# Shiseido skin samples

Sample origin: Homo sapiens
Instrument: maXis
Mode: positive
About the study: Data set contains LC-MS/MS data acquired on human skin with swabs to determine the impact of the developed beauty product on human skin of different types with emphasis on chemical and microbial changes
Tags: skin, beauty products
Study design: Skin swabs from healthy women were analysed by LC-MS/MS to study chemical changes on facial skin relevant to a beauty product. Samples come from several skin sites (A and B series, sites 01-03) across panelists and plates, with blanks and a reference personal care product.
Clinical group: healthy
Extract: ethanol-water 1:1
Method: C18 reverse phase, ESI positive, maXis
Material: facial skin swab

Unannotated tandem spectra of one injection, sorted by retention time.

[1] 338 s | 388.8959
178.0682	25%
212.9198	25%
252.1622	35%
265.8804	32%
329.8831	30%
330.8862	33%
332.8110	29%
333.1437	53%
338.8769	25%
351.1659	26%
369.1584	44%
370.8831	51%
371.8788	54%
388.8969	100%

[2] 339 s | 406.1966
232.9309	14%
241.9379	12%
297.0445	11%
309.3550	11%
331.8112	12%
369.1352	12%
382.0088	10%
387.2876	12%
388.1812	55%
388.8907	19%
389.8658	13%
389.8977	15%
395.4725	11%
406.1942	100%

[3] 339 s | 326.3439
85.0658	15%
123.1154	12%
139.0455	14%
181.1220	11%
240.1144	11%
265.2070	9%
275.1227	10%
290.8999	10%
291.0901	11%
309.9121	10%
310.1410	14%
310.9189	15%
324.3016	14%
326.3408	100%

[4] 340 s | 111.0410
88.0234	77%
97.0280	100%
107.9739	25%

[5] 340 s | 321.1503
137.1350	7%
166.9324	11%
173.9660	11%
184.9371	10%
194.9116	11%
232.9424	9%
234.9293	10%
247.1381	9%
251.9041	10%
258.9279	8%
277.0976	26%
290.9099	11%
319.2210	12%
321.1457	100%

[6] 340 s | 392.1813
237.0267	12%
275.0886	15%
315.1346	52%
333.1390	24%
351.1516	100%
354.1527	13%
355.3085	12%
356.1456	12%
369.1612	79%
374.1790	14%
381.0033	21%
385.7263	15%
387.1733	18%
389.1581	12%

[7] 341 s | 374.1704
87.0263	14%
199.1166	10%
248.1091	10%
260.0582	12%
315.1276	19%
321.1175	10%
333.1440	26%
337.1316	8%
351.1548	100%
352.1601	24%
353.1483	8%
353.1830	11%
358.8621	8%
369.1600	21%

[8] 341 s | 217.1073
165.9227	8%
177.9441	9%
196.9669	9%
217.1045	100%

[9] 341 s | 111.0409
87.0027	19%
88.0233	100%
91.0298	16%
97.0286	49%
99.0124	5%
100.0094	17%
100.1089	6%

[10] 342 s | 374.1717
109.1022	13%
135.0813	11%
191.1415	12%
269.2595	12%
286.9804	18%
315.1242	18%
333.1374	47%
340.0396	11%
347.0276	11%
351.1484	100%
352.1535	21%
353.1440	18%
357.1727	22%
369.1571	35%

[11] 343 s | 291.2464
97.1017	31%
161.1301	86%
231.0989	100%
235.1672	63%
252.9289	49%
260.9174	90%
265.1331	63%
275.2174	70%
284.8836	80%
284.9215	17%

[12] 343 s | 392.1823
201.0848	31%
236.8636	31%
263.0836	38%
277.8768	25%
300.1769	29%
333.1702	35%
351.1479	100%
352.1483	26%
359.6612	29%
367.3141	26%
369.1567	47%
384.1966	40%
387.6624	30%
390.2475	29%

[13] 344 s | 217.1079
123.1171	13%
162.0274	9%
180.9490	3%
182.9905	9%
199.0832	8%
217.1052	100%

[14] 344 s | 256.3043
85.0999	52%
186.9009	90%
219.0182	87%
220.9230	69%
236.9468	100%
241.1492	56%

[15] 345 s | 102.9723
84.9588	63%
85.0317	6%
97.0305	100%
102.9711	44%

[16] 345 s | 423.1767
114.0897	2%
222.9786	5%
320.3073	2%
351.1306	13%
352.1397	3%
369.1403	8%
370.1384	2%
387.1512	19%
405.1604	78%
405.3165	2%
406.1669	18%
407.1579	5%
408.1660	2%
423.1718	100%

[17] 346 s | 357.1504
109.0986	14%
156.0803	19%
245.9023	15%
266.9067	19%
271.9199	24%
272.8853	20%
294.8579	13%
296.2722	13%
308.9070	15%
312.8805	15%
332.3682	20%
339.3997	15%
346.7254	16%
357.1468	100%

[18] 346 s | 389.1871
222.9756	26%
240.9313	24%
254.9250	38%
301.8945	23%
315.8519	23%
334.8611	24%
351.1356	53%
361.1432	28%
369.0177	27%
369.1432	32%
379.0244	69%
385.0185	25%
387.2237	25%
389.1834	100%

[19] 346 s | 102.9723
79.0164	22%
84.9600	100%
97.0304	58%
102.9716	36%

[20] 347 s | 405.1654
166.0890	4%
258.9883	5%
277.0039	9%
278.0069	5%
339.9769	4%
351.1360	8%
352.1339	5%
369.1382	19%
385.1456	4%
387.1491	26%
388.1475	11%
389.1501	5%
396.1541	6%
405.1633	100%

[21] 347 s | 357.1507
136.1109	11%
226.8974	12%
227.0544	9%
253.9098	10%
262.9231	12%
275.2292	9%
283.8353	9%
289.1046	10%
290.8977	11%
303.0562	11%
306.9188	17%
308.9076	16%
316.0378	9%
357.1500	100%

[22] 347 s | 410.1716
111.0801	66%
233.1883	77%
239.0713	65%
254.8736	96%
261.1695	100%
336.9160	67%
367.1466	83%
379.0165	66%
387.1555	68%
387.4781	56%
388.1613	64%
396.1461	70%
401.2932	69%
405.1596	64%

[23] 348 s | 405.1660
222.9739	6%
241.9342	7%
258.9912	7%
276.9967	6%
278.0102	6%
351.1267	8%
352.1348	7%
353.1286	6%
369.1472	36%
387.1468	22%
388.1599	11%
388.8845	9%
399.1644	6%
405.1617	100%

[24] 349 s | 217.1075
168.0247	86%
176.4061	98%
204.6371	100%

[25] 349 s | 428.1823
223.9776	12%
277.0169	16%
352.1316	16%
385.1632	12%
399.3552	16%
405.1593	100%
406.1623	18%
407.9947	20%
408.9932	14%
409.1562	16%
418.0118	19%
423.1724	57%
424.1700	15%
426.3225	17%

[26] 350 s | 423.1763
126.0534	13%
296.2930	13%
318.2768	13%
349.1782	8%
351.1310	18%
363.3318	31%
369.1426	16%
387.1423	20%
388.1551	11%
405.1617	79%
406.1655	18%
407.1700	11%
421.3406	100%
423.1742	73%

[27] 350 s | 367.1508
202.9495	35%
211.9510	35%
231.1169	29%
261.1747	26%
269.1785	55%
280.0913	30%
286.0833	27%
286.8990	28%
287.1915	100%
300.8783	40%
305.1919	33%
319.1398	30%
319.1837	28%
367.1469	30%

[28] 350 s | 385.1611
85.0366	24%
225.1523	28%
234.8612	33%
241.1469	41%
243.1591	38%
261.1714	32%
287.1838	31%
296.2920	22%
297.0539	22%
303.1670	27%
356.3586	23%
363.1817	27%
367.1464	100%
368.1504	26%

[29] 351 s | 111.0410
79.0186	12%
88.0235	100%
93.0686	23%
97.0272	15%
99.0119	19%
100.0336	23%

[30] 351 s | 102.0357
79.0176	24%
84.9611	100%
88.0224	8%
100.0312	23%

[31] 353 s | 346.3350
157.0810	3%
230.9319	3%
284.2929	3%
285.1407	4%
290.8898	4%
298.3106	34%
299.3122	3%
302.8711	2%
316.9890	3%
328.1968	3%
328.3155	2%
341.1820	4%
344.3184	3%
346.3302	100%

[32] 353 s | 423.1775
242.9090	9%
257.9041	11%
277.0092	12%
351.1291	28%
369.1367	10%
369.1616	17%
378.7210	10%
387.1532	11%
389.1472	21%
405.1612	100%
406.1693	17%
413.8345	11%
421.3387	32%
423.1760	85%

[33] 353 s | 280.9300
166.9314	43%
171.0060	37%
175.9430	70%
184.9401	42%
186.8978	42%
193.9431	42%
197.9217	48%
199.0659	31%
211.9579	37%
212.9181	100%
241.9407	50%
251.1102	28%
269.9276	35%
279.2314	75%

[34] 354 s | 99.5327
79.0028	32%
79.0195	43%
88.0246	100%
97.0041	37%
97.0289	94%

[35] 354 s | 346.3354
88.0752	4%
122.0835	4%
182.0344	6%
213.8828	4%
243.8669	5%
264.2162	4%
290.8980	5%
298.3110	20%
306.9070	4%
320.9024	4%
328.3471	5%
335.0273	5%
339.3986	5%
346.3316	100%

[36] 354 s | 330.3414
159.0135	10%
173.1250	7%
246.0888	10%
268.2633	7%
285.1079	9%
291.0362	8%
295.0869	8%
309.0373	8%
312.9294	15%
313.1922	10%
317.8806	7%
319.0302	7%
321.0531	13%
330.3367	100%

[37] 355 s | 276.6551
131.0034	23%
136.0724	25%
172.1077	21%
191.1487	23%
196.9594	28%
203.0872	26%
213.8861	23%
226.1403	24%
240.8989	20%
242.8986	26%
248.9421	100%
266.9509	52%
269.9083	20%
275.1066	19%

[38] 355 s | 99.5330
79.0177	24%
88.0246	100%
89.0256	25%
91.0954	3%
97.0304	90%

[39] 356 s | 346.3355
97.0260	9%
116.0626	11%
173.9290	9%
254.8790	9%
272.8892	9%
297.2398	9%
298.3057	31%
300.8918	8%
303.3723	9%
306.9099	9%
312.1690	9%
321.0488	8%
327.0758	8%
346.3324	100%

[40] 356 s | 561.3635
188.0672	11%
191.1333	9%
208.1366	12%
227.1286	10%
353.1260	10%
353.2420	12%
374.8123	15%
405.8600	11%
442.1750	11%
518.7782	10%
532.3075	10%
538.3741	12%
547.9514	10%
561.3618	100%

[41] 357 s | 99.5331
80.9940	22%
88.0237	100%
91.0284	31%
97.0274	28%

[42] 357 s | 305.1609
189.0445	5%
191.0584	5%
209.0467	6%
231.8817	4%
240.8952	7%
270.8783	8%
276.9250	7%
286.9097	6%
303.1534	11%
305.1569	100%

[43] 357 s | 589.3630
153.0927	76%
190.1243	86%
201.1690	69%
228.1189	79%
269.1841	75%
317.1707	81%
342.2133	75%
353.2300	74%
450.1352	75%
510.2929	100%
551.6653	93%
552.1277	78%
556.8361	83%
580.6276	71%

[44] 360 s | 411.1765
228.1067	7%
241.1427	10%
257.1570	8%
261.1738	23%
279.1515	8%
313.1756	7%
329.1927	8%
331.2276	7%
349.2251	14%
388.2172	7%
390.9920	10%
393.1572	24%
409.0151	8%
411.1732	100%

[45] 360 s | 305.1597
83.0842	8%
185.0495	8%
215.2370	11%
233.0726	6%
237.9146	8%
244.1459	7%
256.8610	4%
294.1732	9%
303.3055	5%
305.1600	100%

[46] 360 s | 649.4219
89.0627	7%
219.1379	5%
309.2826	5%
321.1258	6%
336.1975	8%
418.8315	6%
475.0271	5%
542.9610	7%
545.5131	5%
555.8139	6%
634.8665	7%
638.0598	6%
638.1180	6%
649.4149	100%

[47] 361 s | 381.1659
208.9667	8%
241.1456	8%
261.1727	30%
277.1425	7%
279.1763	10%
279.2765	7%
297.0667	8%
301.2056	59%
302.2104	14%
319.2174	14%
322.3129	11%
337.2331	7%
363.1499	12%
381.1606	100%

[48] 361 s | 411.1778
85.1042	10%
243.1622	19%
257.1412	10%
259.1591	20%
261.1798	11%
287.1888	10%
300.8409	10%
331.2168	38%
332.2228	10%
349.2288	11%
363.0209	11%
383.1532	11%
393.1619	35%
411.1722	100%

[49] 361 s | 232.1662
149.0117	47%
165.9005	62%
167.0241	92%
188.1220	100%
196.0474	86%
203.0959	30%
212.9893	53%
230.1250	76%

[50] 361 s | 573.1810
83.0484	13%
179.0648	13%
227.0556	14%
271.9280	18%
277.0973	15%
301.8324	12%
314.8881	14%
416.7630	16%
449.1824	14%
467.2080	14%
491.1131	13%
518.9471	13%
570.3796	18%
573.1747	100%

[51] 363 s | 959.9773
252.9300	89%
309.2733	54%
378.0132	54%
467.8063	76%
525.1075	81%
556.4257	100%
566.2706	54%
573.3394	63%
644.7885	64%
658.7546	63%
739.3143	62%
823.1737	66%
885.2245	61%
944.5023	91%

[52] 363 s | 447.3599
167.1391	44%
253.9130	49%
255.8760	38%
271.9177	42%
325.1711	41%
344.2939	37%
350.8656	73%
371.7997	43%
422.1907	44%
426.8524	39%
427.1069	59%
431.1381	40%
445.3930	54%
447.3553	100%

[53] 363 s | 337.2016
113.0714	11%
135.1227	18%
166.1593	17%
266.8554	12%
273.0338	17%
274.8888	12%
282.0391	16%
300.8761	11%
317.2268	18%
328.9278	10%
335.0546	24%
335.0987	12%
335.2214	26%
337.1969	100%

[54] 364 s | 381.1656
136.9230	11%
224.1429	8%
243.1587	10%
259.1581	12%
261.1731	32%
281.1906	12%
301.2065	27%
302.2076	20%
303.2379	9%
319.2140	11%
322.3044	11%
337.2245	8%
363.1466	24%
381.1639	100%

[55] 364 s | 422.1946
191.0372	19%
225.1534	26%
261.1928	17%
301.2043	29%
319.2233	26%
322.3084	95%
331.8900	17%
333.8878	18%
337.6508	19%
381.1628	86%
394.8567	22%
399.1746	100%
403.1679	21%
420.2387	20%

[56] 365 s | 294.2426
76.0167	12%
195.0669	16%
230.9273	14%
236.0642	14%
246.9029	17%
250.8658	15%
260.9154	21%
261.9230	13%
273.0711	21%
274.9152	13%
277.2210	26%
278.2207	13%
282.0912	16%
294.2386	100%

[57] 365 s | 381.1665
243.1657	17%
261.1770	19%
293.0180	12%
296.8666	12%
301.2062	42%
311.1357	15%
317.1940	12%
319.2119	30%
322.3148	12%
333.3705	12%
368.8709	20%
373.7397	12%
379.1818	14%
381.1656	100%

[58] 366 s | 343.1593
105.0352	29%
163.0760	100%
164.0806	29%
164.1132	14%
165.0792	17%
169.0479	15%
195.0103	14%
201.0129	18%
229.1091	16%
240.2289	20%
292.1172	14%
312.1713	38%
336.8859	15%
341.3528	100%

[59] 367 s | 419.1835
195.9039	5%
222.9752	10%
241.9372	5%
258.9996	5%
277.0050	16%
320.0536	5%
321.1460	7%
341.2685	16%
342.2735	5%
365.1485	8%
366.1475	6%
383.1552	23%
401.1615	7%
419.1790	100%

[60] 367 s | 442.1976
222.9781	17%
331.8422	15%
365.1450	15%
381.2748	18%
383.1497	26%
401.1614	15%
403.2869	13%
419.1773	57%
420.1817	30%
423.1747	22%
437.1878	91%
439.1958	32%
439.4319	14%
442.1937	100%
